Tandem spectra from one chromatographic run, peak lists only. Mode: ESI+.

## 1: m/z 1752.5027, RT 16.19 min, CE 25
msms <- data.frame(mz = c(81.0703, 83.0859, 95.0858, 109.1012, 121.1012, 135.1165, 201.1635, 203.1790, 287.2363, 313.2759, 337.2727, 339.2887, 549.4866, 550.4893, 573.4863, 574.4894, 575.5023, 576.5057, 577.5181, 578.5204, 599.5037, 601.5184, 602.5214, 603.5341, 604.5362, 623.5021, 624.5056, 625.5181),
  intensity = c(2207, 1169, 2800, 1594, 1494, 1219, 1283, 1541, 1145, 1163, 1324, 2118, 3003, 1235, 5020, 2271, 10000, 4617, 2629, 1246, 1311, 8379, 4407, 2637, 1337, 3101, 1755, 1494))

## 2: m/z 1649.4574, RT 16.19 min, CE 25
msms <- data.frame(mz = c(81.0694, 83.0860, 95.0859, 97.1016, 109.1012, 121.1014, 123.1167, 135.1168, 137.1326, 211.2050, 237.2212, 239.2365, 245.2256, 263.2365, 313.2731, 521.4548, 523.4714, 524.4749, 547.4710, 548.4744, 549.4866, 550.4900, 573.4866, 574.4898, 575.5022, 576.5052, 601.5181, 602.5219),
  intensity = c(1058, 508, 1313, 385, 917, 385, 661, 403, 396, 470, 389, 524, 453, 1144, 355, 442, 4028, 2003, 7148, 3528, 6494, 3274, 5225, 3093, 10000, 5601, 1913, 970))

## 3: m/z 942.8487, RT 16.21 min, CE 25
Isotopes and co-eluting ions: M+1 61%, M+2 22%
msms <- data.frame(mz = c(88.1124),
  intensity = c(10000))

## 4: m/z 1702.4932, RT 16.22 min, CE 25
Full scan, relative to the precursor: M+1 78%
msms <- data.frame(mz = c(81.0703, 83.0860, 95.0858, 97.1014, 109.1013, 121.1013, 123.1168, 135.1167, 137.1324, 237.2206, 239.2364, 245.2259, 263.2365, 313.2731, 547.4706, 548.4738, 549.4866, 550.4902, 573.4866, 574.4901, 575.5021, 576.5054, 599.5024, 600.5062, 601.5184, 602.5216, 855.7434, 856.7454),
  intensity = c(1088, 485, 1157, 424, 708, 472, 588, 435, 303, 296, 334, 375, 1016, 381, 921, 374, 2886, 1393, 4192, 2312, 10000, 5200, 3499, 1959, 2590, 1493, 327, 308))

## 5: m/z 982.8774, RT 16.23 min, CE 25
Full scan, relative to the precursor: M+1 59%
msms <- data.frame(mz = c(102.1279),
  intensity = c(10000))

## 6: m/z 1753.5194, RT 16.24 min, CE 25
msms <- data.frame(mz = c(81.0703, 83.0859, 93.0702, 95.0858, 97.1014, 109.1013, 121.1011, 123.1168, 135.1166, 137.1322, 149.1322, 163.1477, 245.2258, 263.2363, 265.2518, 319.2616, 337.2732, 339.2888, 573.4864, 575.5021, 576.5054, 599.5022, 600.5057, 601.5177, 602.5211, 856.7466, 881.7583, 882.7601),
  intensity = c(1423, 522, 372, 1503, 406, 1025, 612, 701, 555, 388, 432, 385, 570, 1512, 482, 342, 510, 351, 481, 7686, 3691, 9497, 5073, 10000, 5269, 325, 479, 513))

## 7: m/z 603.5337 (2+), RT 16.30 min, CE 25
msms <- data.frame(mz = c(79.0546, 81.0703, 82.0737, 83.0859, 85.1016, 93.0702, 95.0858, 96.0891, 97.1014, 107.0856, 109.1013, 111.1169, 121.1012, 123.1168, 125.1325, 135.1166, 137.1324, 149.1322, 150.8760, 151.1480, 153.1271, 163.1478, 165.1638, 177.1637, 247.2415, 263.2357, 265.2519, 603.5314),
  intensity = c(108, 750, 69, 620, 100, 190, 962, 72, 536, 180, 640, 284, 568, 278, 63, 514, 130, 286, 122, 152, 106, 112, 120, 55, 298, 80, 917, 10000))

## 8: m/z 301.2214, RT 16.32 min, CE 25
msms <- data.frame(mz = c(130.8449, 149.0712),
  intensity = c(10000, 8139))

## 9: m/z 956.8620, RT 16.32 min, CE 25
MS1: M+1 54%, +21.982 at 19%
msms <- data.frame(mz = c(102.1279),
  intensity = c(10000))

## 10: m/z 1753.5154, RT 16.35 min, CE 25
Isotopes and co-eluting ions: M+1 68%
msms <- data.frame(mz = c(81.0703, 83.0860, 93.0702, 95.0859, 97.1015, 107.0858, 109.1014, 121.1012, 123.1169, 135.1167, 149.1323, 163.1478, 243.2104, 261.2207, 263.2364, 265.2520, 313.2730, 339.2887, 551.5027, 552.5058, 573.4869, 575.5024, 577.5179, 599.5024, 601.5181, 603.5340, 625.5179, 881.7579),
  intensity = c(1530, 753, 636, 1630, 552, 507, 1012, 890, 704, 732, 535, 872, 921, 1110, 1025, 665, 833, 1219, 730, 520, 1901, 6724, 3240, 10000, 7676, 2642, 1256, 606))

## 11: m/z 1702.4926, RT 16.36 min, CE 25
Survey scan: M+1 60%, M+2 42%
msms <- data.frame(mz = c(81.0704, 93.0703, 95.0859, 109.1014, 121.1012, 123.1170, 135.1165, 163.1477, 243.2105, 261.2204, 263.2368, 313.2732, 339.2891, 547.4698, 549.4868, 550.4908, 551.5027, 552.5063, 573.4866, 574.4902, 575.5026, 576.5060, 577.5181, 578.5224, 599.5025, 600.5062, 601.5181, 602.5223),
  intensity = c(1599, 792, 1915, 1173, 932, 795, 872, 1304, 1500, 1697, 950, 1888, 800, 1030, 1954, 883, 2881, 1384, 7563, 4106, 10000, 5283, 4143, 2382, 6626, 3540, 1486, 853))

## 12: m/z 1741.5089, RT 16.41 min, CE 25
msms <- data.frame(mz = c(81.0703, 83.0859, 95.0858, 109.1013, 121.1012, 123.1169, 135.1167, 263.2364, 337.2726, 561.4867, 562.4892, 563.5019, 564.5052, 573.4870, 575.5022, 576.5055, 577.5172, 587.5027, 588.5060, 589.5184, 590.5214, 599.5027, 600.5064, 601.5182, 602.5215, 603.5335, 604.5381, 625.5189),
  intensity = c(2390, 1174, 2524, 1692, 1296, 1118, 1052, 1545, 941, 2332, 1190, 3076, 1495, 1323, 8369, 4277, 1816, 4480, 2340, 3025, 1471, 6201, 3357, 10000, 5547, 2043, 1257, 1211))

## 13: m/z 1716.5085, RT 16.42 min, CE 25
msms <- data.frame(mz = c(81.0703, 83.0859, 95.0858, 97.1016, 109.1012, 121.1011, 123.1170, 263.2362, 313.2728, 537.4893, 561.4868, 562.4909, 563.5020, 564.5063, 573.4872, 574.4896, 575.5024, 576.5060, 577.5178, 578.5211, 587.5022, 588.5059, 589.5190, 590.5231, 599.5031, 600.5059, 601.5184, 602.5214),
  intensity = c(1776, 788, 1935, 739, 1224, 829, 832, 1284, 953, 737, 3040, 1505, 3433, 1678, 2432, 1373, 10000, 4990, 2355, 1406, 3010, 1542, 1331, 801, 5693, 2876, 4248, 2476))

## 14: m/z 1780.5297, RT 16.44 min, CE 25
msms <- data.frame(mz = c(81.0704, 83.0860, 95.0859, 109.1014, 121.1012, 123.1169, 133.1011, 135.1167, 203.1792, 265.2520, 269.2257, 287.2364, 313.2779, 339.2887, 551.5023, 552.5052, 575.5028, 576.5060, 577.5179, 578.5215, 599.5029, 600.5068, 601.5185, 602.5219, 603.5345, 625.5187, 626.5215, 651.5347),
  intensity = c(2238, 1219, 2869, 1639, 1498, 989, 1013, 1168, 2085, 1057, 1460, 1621, 2384, 2219, 2510, 1172, 5508, 2637, 10000, 5039, 5049, 2494, 3843, 2030, 2009, 6055, 3479, 1532))

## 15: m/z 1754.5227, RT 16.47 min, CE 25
msms <- data.frame(mz = c(81.0704, 83.0860, 95.0859, 109.1014, 119.0857, 121.1012, 133.1011, 203.1792, 204.1825, 269.2259, 287.2364, 288.2396, 313.2740, 314.2775, 339.2886, 551.5025, 552.5063, 575.5022, 576.5060, 577.5176, 578.5218, 579.5247, 599.5030, 600.5067, 601.5147, 603.5327, 625.5186, 626.5218),
  intensity = c(2087, 1182, 2467, 1388, 1156, 1229, 1256, 3708, 1017, 2412, 2979, 1155, 3420, 1327, 2094, 4409, 3853, 3984, 2542, 10000, 7354, 2070, 4900, 4614, 2710, 1798, 2859, 2120))

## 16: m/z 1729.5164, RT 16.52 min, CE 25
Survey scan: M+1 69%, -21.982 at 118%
msms <- data.frame(mz = c(81.0703, 83.0860, 95.0858, 97.1014, 109.1013, 119.0855, 121.1012, 123.1168, 133.1010, 135.1166, 203.1791, 265.2521, 269.2253, 287.2359, 313.2747, 337.2729, 339.2883, 341.3043, 549.4867, 551.5022, 575.5023, 577.5178, 599.5027, 601.5185, 603.5341, 623.5038, 625.5179, 627.5333),
  intensity = c(1427, 859, 1719, 637, 1053, 676, 1050, 665, 725, 635, 1970, 875, 1432, 1501, 1111, 739, 1266, 703, 4482, 1698, 8911, 10000, 4233, 3652, 6021, 989, 2532, 901))

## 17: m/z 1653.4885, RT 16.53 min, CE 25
msms <- data.frame(mz = c(81.0703, 83.0860, 85.1018, 95.0859, 97.1015, 109.1012, 121.1012, 123.1166, 135.1163, 237.2211, 239.2362, 263.2362, 265.2522, 313.2739, 523.4711, 524.4753, 549.4868, 550.4902, 551.5025, 552.5057, 575.5024, 576.5057, 577.5181, 578.5214, 601.5190, 602.5220, 603.5342, 604.5373),
  intensity = c(941, 692, 460, 1210, 544, 728, 338, 497, 389, 398, 822, 398, 545, 419, 2747, 1309, 10000, 4968, 4128, 1970, 8823, 4968, 6152, 3306, 526, 370, 804, 367))

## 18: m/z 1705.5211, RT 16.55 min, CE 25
msms <- data.frame(mz = c(81.0694, 83.0860, 85.1016, 95.0858, 97.1014, 109.1013, 121.1012, 123.1168, 135.1167, 137.1320, 239.2365, 245.2258, 263.2366, 265.2519, 313.2731, 549.4871, 550.4912, 551.5024, 552.5057, 575.5022, 576.5054, 577.5176, 578.5214, 601.5182, 602.5215, 603.5338, 604.5389),
  intensity = c(704, 418, 245, 907, 288, 580, 268, 418, 275, 210, 551, 266, 665, 387, 328, 682, 301, 2313, 1011, 10000, 4951, 4207, 2169, 4453, 2460, 386, 236))

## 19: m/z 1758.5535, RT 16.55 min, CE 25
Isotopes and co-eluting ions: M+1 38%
msms <- data.frame(mz = c(81.0703, 83.0859, 95.0858, 97.1014, 109.1013, 121.1011, 123.1168, 135.1167, 149.1323, 245.2259, 263.2362, 265.2519, 339.2886, 575.5023, 576.5057, 577.5177, 578.5212, 601.5179, 602.5212, 603.5334, 604.5371),
  intensity = c(692, 414, 811, 341, 538, 362, 333, 336, 245, 208, 605, 695, 351, 2954, 1479, 2532, 1241, 10000, 5161, 3364, 1810))

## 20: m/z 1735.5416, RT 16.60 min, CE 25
msms <- data.frame(mz = c(81.0704, 83.0859, 95.0858, 96.0892, 97.1014, 109.1013, 121.1011, 123.1168, 135.1167, 137.1324, 239.2364, 263.2363, 264.2395, 265.2515, 266.2550, 552.5046, 575.5027, 576.5058, 577.5125, 578.5191, 579.5244, 580.5284, 601.5184, 602.5217, 603.5259, 604.5317, 605.5385, 606.5456),
  intensity = c(1494, 900, 1833, 436, 718, 1094, 693, 745, 554, 467, 579, 1006, 714, 844, 540, 611, 4866, 8979, 10000, 8931, 5527, 1904, 5005, 9307, 8198, 4285, 1799, 487))

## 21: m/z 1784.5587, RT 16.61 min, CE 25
msms <- data.frame(mz = c(81.0703, 83.0860, 95.0859, 97.1015, 109.1013, 121.1012, 123.1168, 135.1167, 137.1323, 149.1323, 245.2260, 263.2365, 265.2520, 339.2887, 575.5027, 576.5061, 577.5181, 578.5217, 599.5031, 600.5068, 601.5181, 602.5215, 603.5335, 604.5370, 627.5342, 628.5373, 629.5497, 630.5532),
  intensity = c(1229, 621, 1379, 508, 945, 574, 588, 515, 331, 386, 393, 995, 831, 471, 1240, 606, 1059, 566, 2491, 1270, 10000, 5117, 7158, 3660, 1171, 648, 1746, 981))

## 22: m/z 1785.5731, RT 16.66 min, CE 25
msms <- data.frame(mz = c(81.0703, 83.0860, 95.0858, 97.1014, 109.1013, 121.1012, 123.1169, 135.1167, 263.2364, 265.2519, 339.2882, 575.5026, 576.5053, 577.5158, 578.5214, 579.5276, 580.5361, 599.5032, 600.5065, 601.5178, 602.5215, 603.5312, 604.5372, 605.5425, 627.5338, 628.5371, 629.5455, 630.5531),
  intensity = c(1581, 917, 1970, 762, 1241, 945, 828, 841, 1021, 1180, 819, 1779, 1796, 2603, 2141, 907, 626, 1910, 1868, 10000, 9307, 9028, 6836, 2137, 2539, 2571, 1713, 1002))

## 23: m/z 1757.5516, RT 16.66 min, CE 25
msms <- data.frame(mz = c(81.0703, 83.0859, 95.0858, 97.1014, 109.1013, 111.1169, 121.1012, 123.1168, 135.1166, 137.1322, 149.1323, 163.1478, 239.2363, 245.2260, 247.2416, 263.2362, 265.2520, 313.2730, 339.2881, 575.5022, 577.5175, 579.5326, 599.5028, 601.5176, 603.5333, 605.5491, 627.5339, 883.7720),
  intensity = c(845, 476, 991, 397, 673, 217, 453, 434, 417, 241, 286, 241, 244, 268, 212, 684, 685, 258, 425, 4258, 3926, 305, 1130, 10000, 4514, 321, 857, 263))

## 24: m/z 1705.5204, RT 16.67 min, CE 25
msms <- data.frame(mz = c(81.0703, 83.0859, 85.1015, 95.0858, 97.1014, 109.1013, 121.1012, 123.1167, 135.1167, 137.1321, 239.2364, 245.2261, 263.2363, 265.2519, 313.2729, 549.4868, 550.4908, 551.5023, 552.5054, 575.5020, 576.5052, 577.5174, 578.5211, 601.5180, 602.5212, 603.5332, 604.5364),
  intensity = c(717, 424, 222, 903, 343, 630, 307, 394, 232, 242, 513, 222, 670, 351, 321, 668, 301, 2314, 1166, 10000, 5181, 4214, 2245, 4451, 2446, 435, 301))

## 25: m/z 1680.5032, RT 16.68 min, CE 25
msms <- data.frame(mz = c(81.0703, 83.0859, 85.1014, 95.0859, 97.1015, 109.1014, 121.1011, 123.1169, 239.2363, 245.2251, 263.2362, 313.2727, 523.4713, 549.4866, 550.4909, 551.5022, 552.5059, 575.5022, 576.5054, 577.5179, 578.5214, 601.5192, 602.5219, 603.5361),
  intensity = c(635, 335, 230, 721, 263, 536, 222, 388, 659, 220, 480, 383, 301, 1685, 844, 3889, 1797, 10000, 4990, 1971, 1043, 1020, 590, 294))

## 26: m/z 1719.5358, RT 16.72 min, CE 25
msms <- data.frame(mz = c(81.0703, 83.0859, 95.0858, 97.1015, 109.1013, 123.1168, 239.2366, 263.2360, 265.2520, 313.2730, 551.5023, 563.5023, 564.5054, 565.5184, 566.5219, 575.5023, 576.5055, 577.5176, 578.5215, 589.5182, 590.5217, 591.5342, 592.5368, 601.5182, 602.5217, 603.5339, 604.5377, 615.5342),
  intensity = c(1383, 786, 1696, 675, 1053, 696, 635, 939, 798, 615, 1227, 3696, 1803, 1310, 695, 10000, 5234, 7090, 3591, 4602, 2520, 1682, 809, 7505, 4089, 2494, 1371, 613))

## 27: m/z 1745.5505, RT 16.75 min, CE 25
msms <- data.frame(mz = c(81.0703, 83.0859, 95.0858, 97.1014, 109.1013, 121.1011, 123.1168, 135.1165, 263.2362, 265.2513, 339.2880, 565.5177, 566.5200, 575.5021, 576.5055, 577.5175, 578.5211, 589.5181, 590.5216, 591.5336, 592.5370, 601.5178, 602.5213, 603.5334, 604.5367, 615.5336, 616.5374, 617.5483),
  intensity = c(1323, 757, 1626, 705, 996, 652, 670, 634, 1024, 729, 528, 931, 532, 7271, 3535, 5322, 2568, 4451, 2314, 3962, 2048, 10000, 5332, 2393, 1223, 1669, 1033, 537))

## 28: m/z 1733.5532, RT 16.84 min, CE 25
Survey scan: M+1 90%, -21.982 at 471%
msms <- data.frame(mz = c(81.0703, 83.0860, 95.0858, 97.1014, 109.1013, 111.1170, 121.1012, 123.1168, 135.1169, 203.1795, 239.2368, 263.2368, 265.2520, 313.2735, 339.2887, 551.5026, 573.4891, 575.5023, 576.5076, 577.5176, 578.5227, 579.5330, 599.5041, 600.5071, 601.5184, 603.5341, 605.5485, 627.5345),
  intensity = c(586, 442, 755, 328, 514, 214, 339, 320, 317, 268, 364, 341, 672, 385, 228, 821, 206, 4487, 322, 10000, 360, 1008, 494, 231, 5005, 5259, 252, 350))

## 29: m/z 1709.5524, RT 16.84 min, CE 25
msms <- data.frame(mz = c(81.0703, 83.0859, 95.0858, 97.1014, 109.1013, 135.1165, 239.2363, 265.2520, 551.5023, 552.5057, 577.5174, 578.5209, 603.5336, 604.5371),
  intensity = c(355, 317, 512, 257, 359, 202, 398, 587, 1844, 885, 10000, 5044, 3333, 1829))

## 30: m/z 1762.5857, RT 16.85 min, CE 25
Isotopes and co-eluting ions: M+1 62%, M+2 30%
msms <- data.frame(mz = c(81.0703, 83.0859, 95.0858, 97.1015, 109.1013, 121.1012, 135.1167, 247.2415, 265.2520, 339.2884, 575.5029, 577.5176, 578.5213, 603.5335, 604.5366, 605.5486, 629.5497, 630.5533),
  intensity = c(397, 368, 553, 305, 343, 287, 305, 236, 867, 294, 253, 4390, 2224, 10000, 5273, 241, 359, 212))

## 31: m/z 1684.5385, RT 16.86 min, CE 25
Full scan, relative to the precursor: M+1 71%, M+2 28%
msms <- data.frame(mz = c(81.0703, 83.0859, 85.1016, 95.0858, 97.1014, 109.1013, 123.1167, 239.2364, 265.2518, 551.5022, 552.5055, 577.5173, 578.5209, 603.5338, 604.5369),
  intensity = c(336, 357, 205, 539, 279, 363, 201, 554, 416, 4690, 2377, 10000, 5347, 931, 527))

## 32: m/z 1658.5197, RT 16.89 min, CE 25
msms <- data.frame(mz = c(81.0701, 83.0859, 85.1015, 95.0856, 97.1012, 109.1011, 123.1163, 239.2359, 301.2307, 551.5016, 552.5051, 577.5170, 578.5205, 579.5359),
  intensity = c(393, 391, 248, 602, 257, 418, 240, 660, 279, 10000, 4790, 6987, 3748, 267))

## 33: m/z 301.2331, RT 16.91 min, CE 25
msms <- data.frame(mz = c(82.3431, 96.3911, 137.4004, 153.9057),
  intensity = c(8250, 7014, 10000, 8924))

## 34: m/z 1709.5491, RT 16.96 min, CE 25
msms <- data.frame(mz = c(81.0703, 83.0859, 95.0858, 97.1013, 109.1012, 239.2360, 265.2518, 551.5020, 575.5021, 577.5170, 579.5326, 603.5331, 605.5491),
  intensity = c(301, 269, 457, 206, 293, 346, 438, 2280, 1012, 10000, 813, 3943, 214))

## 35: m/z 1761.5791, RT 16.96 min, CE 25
msms <- data.frame(mz = c(81.0703, 83.0859, 95.0857, 97.1014, 109.1012, 121.1010, 123.1167, 135.1165, 247.2413, 263.2362, 265.2516, 339.2883, 575.5021, 577.5172, 579.5331, 601.5179, 603.5330, 605.5487, 629.5495, 631.5651),
  intensity = c(502, 383, 654, 326, 445, 283, 294, 291, 213, 260, 707, 271, 1301, 5073, 828, 2252, 10000, 2139, 876, 228))

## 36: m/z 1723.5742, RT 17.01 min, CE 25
msms <- data.frame(mz = c(91.0577, 149.0445, 167.0551, 221.0839, 225.0424, 226.0429, 239.0945, 240.0952, 285.0086, 295.1023, 299.0610, 300.0616, 301.0590, 355.0691, 356.0697, 357.0669, 359.0275, 360.0280, 415.0356, 429.0878, 430.0886, 551.5024, 565.5179, 575.5023, 577.5177, 579.5328, 591.5337, 603.5340),
  intensity = c(1907, 1012, 3840, 1538, 4553, 1021, 8115, 2260, 1383, 1119, 7300, 2460, 1350, 5303, 2322, 1370, 4111, 1752, 1069, 2189, 1237, 1379, 1951, 1489, 10000, 1228, 4934, 5098))

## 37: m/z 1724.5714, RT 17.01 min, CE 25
msms <- data.frame(mz = c(91.0577, 167.0551, 221.0838, 225.0423, 226.0429, 239.0944, 240.0950, 241.0916, 285.0086, 299.0609, 300.0615, 301.0586, 355.0690, 356.0695, 357.0670, 359.0271, 360.0279, 361.0252, 429.0878, 551.5023, 565.5179, 575.5026, 577.5175, 578.5212, 591.5334, 592.5368, 603.5335, 604.5369),
  intensity = c(2284, 4102, 1544, 4604, 1318, 8647, 2517, 1642, 1249, 7061, 2649, 2145, 4773, 2522, 2018, 3557, 1791, 1512, 1841, 1470, 1946, 1372, 10000, 5146, 4883, 2664, 4695, 2615))

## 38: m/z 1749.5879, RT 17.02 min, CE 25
msms <- data.frame(mz = c(81.0703, 83.0860, 95.0858, 97.1015, 109.1013, 121.1012, 123.1168, 135.1166, 265.2520, 565.5180, 575.5026, 576.5062, 577.5178, 578.5215, 579.5332, 580.5370, 589.5192, 591.5339, 592.5374, 593.5496, 601.5186, 602.5229, 603.5338, 604.5373, 605.5494, 606.5537, 617.5499, 618.5529),
  intensity = c(1024, 782, 1274, 714, 999, 503, 543, 504, 1115, 776, 2556, 1276, 9395, 4519, 1329, 690, 806, 5938, 3101, 928, 1385, 786, 10000, 5405, 1414, 769, 2864, 1562))

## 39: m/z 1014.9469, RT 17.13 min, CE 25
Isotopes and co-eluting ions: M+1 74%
msms <- data.frame(mz = c(102.1279),
  intensity = c(10000))

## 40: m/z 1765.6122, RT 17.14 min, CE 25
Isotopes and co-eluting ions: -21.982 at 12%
msms <- data.frame(mz = c(81.0703, 83.0859, 85.1016, 95.0858, 97.1014, 109.1013, 111.1168, 121.1011, 123.1167, 135.1166, 239.2363, 247.2415, 265.2518, 267.2675, 577.5175, 578.5212, 579.5331, 580.5366, 603.5336, 604.5372, 605.5486, 606.5520, 631.5649, 632.5685),
  intensity = c(545, 464, 240, 754, 457, 484, 262, 254, 309, 280, 234, 221, 782, 224, 4133, 2057, 2756, 1377, 3838, 2052, 10000, 5322, 878, 531))

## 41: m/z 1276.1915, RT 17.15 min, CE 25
msms <- data.frame(mz = c(75.8798, 110.9249, 134.1713, 167.0551, 172.0114, 225.0420, 239.0948, 299.0612, 301.2249, 355.0691, 359.0278, 369.3512, 383.0847, 415.0372, 429.0882, 612.5731, 726.6680, 1031.3535, 1121.0652),
  intensity = c(1504, 1925, 1395, 2859, 1343, 4146, 7881, 8364, 5547, 10000, 7261, 4641, 1646, 2346, 3923, 1766, 1858, 1859, 1542))

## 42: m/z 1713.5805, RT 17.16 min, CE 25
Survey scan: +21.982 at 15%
msms <- data.frame(mz = c(81.0703, 83.0859, 85.1016, 95.0858, 97.1014, 109.1013, 111.1168, 123.1168, 239.2364, 265.2519, 267.2675, 551.5024, 552.5059, 577.5178, 578.5217, 579.5332, 580.5367, 605.5494, 606.5530),
  intensity = c(455, 465, 324, 724, 465, 481, 208, 302, 572, 319, 285, 3401, 1698, 4736, 2544, 10000, 5234, 4524, 2573))

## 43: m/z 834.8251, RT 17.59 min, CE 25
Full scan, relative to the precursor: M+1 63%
msms <- data.frame(mz = c(81.0704, 83.0858, 95.0857, 97.1012, 109.1011, 184.0730, 283.2623, 311.2934, 312.3250, 535.4687, 537.4863, 550.5544, 561.4839, 568.5672, 575.5010, 578.5862, 596.5924, 834.8247),
  intensity = c(97, 72, 109, 61, 62, 1138, 2001, 2756, 69, 57, 154, 1605, 172, 118, 172, 1204, 88, 10000))

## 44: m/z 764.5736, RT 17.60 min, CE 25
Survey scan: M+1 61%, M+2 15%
msms <- data.frame(mz = c(81.0704, 95.0858, 102.1279, 109.1014, 575.5050, 623.5025),
  intensity = c(223, 286, 10000, 259, 253, 2839))

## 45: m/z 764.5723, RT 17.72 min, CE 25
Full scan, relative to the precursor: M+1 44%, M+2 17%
msms <- data.frame(mz = c(81.0702, 95.0859, 102.1280, 109.1012, 313.2722, 491.3640, 575.5019, 623.5028),
  intensity = c(275, 356, 10000, 275, 204, 220, 225, 3374))

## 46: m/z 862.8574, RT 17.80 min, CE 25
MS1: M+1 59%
msms <- data.frame(mz = c(81.0703, 83.0860, 85.1016, 95.0858, 95.8697, 95.8776, 97.1015, 109.1014, 111.1169, 123.1170, 283.2625, 311.2936, 561.4827, 563.5001, 565.5171, 575.5021, 577.5167, 578.5865, 589.5156, 596.5956, 603.5297, 606.6198, 862.8565),
  intensity = c(191, 161, 111, 286, 319, 98, 155, 170, 85, 105, 764, 4097, 94, 547, 718, 727, 273, 2418, 849, 146, 215, 425, 10000))

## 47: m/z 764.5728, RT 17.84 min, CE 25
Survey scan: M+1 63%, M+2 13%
msms <- data.frame(mz = c(81.0705, 95.0860, 102.1279, 491.3671, 575.5024, 623.5026),
  intensity = c(241, 245, 10000, 236, 226, 3147))

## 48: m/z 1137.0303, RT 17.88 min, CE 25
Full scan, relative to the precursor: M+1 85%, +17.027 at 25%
msms <- data.frame(mz = c(88.1124),
  intensity = c(10000))

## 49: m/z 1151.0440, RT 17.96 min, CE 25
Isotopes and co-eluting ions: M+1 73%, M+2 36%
msms <- data.frame(mz = c(102.1278),
  intensity = c(10000))

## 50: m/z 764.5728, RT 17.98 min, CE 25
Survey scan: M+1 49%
msms <- data.frame(mz = c(81.0703, 95.0859, 102.1279, 575.5037, 623.5027),
  intensity = c(206, 261, 10000, 243, 2620))

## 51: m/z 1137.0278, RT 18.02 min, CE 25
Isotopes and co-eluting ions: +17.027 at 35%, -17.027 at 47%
msms <- data.frame(mz = c(88.1124, 89.1157, 102.1279),
  intensity = c(10000, 726, 873))

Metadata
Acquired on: Thermo Q Exactive Plus Orbitrap
Run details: run type: pooled QC; method: positive mode, reversed phase C18; chromatography: Reversed phase; ACQUITY UPLC CSH C18 (100 x 2.1mm,1.7um); material: Liver
Project: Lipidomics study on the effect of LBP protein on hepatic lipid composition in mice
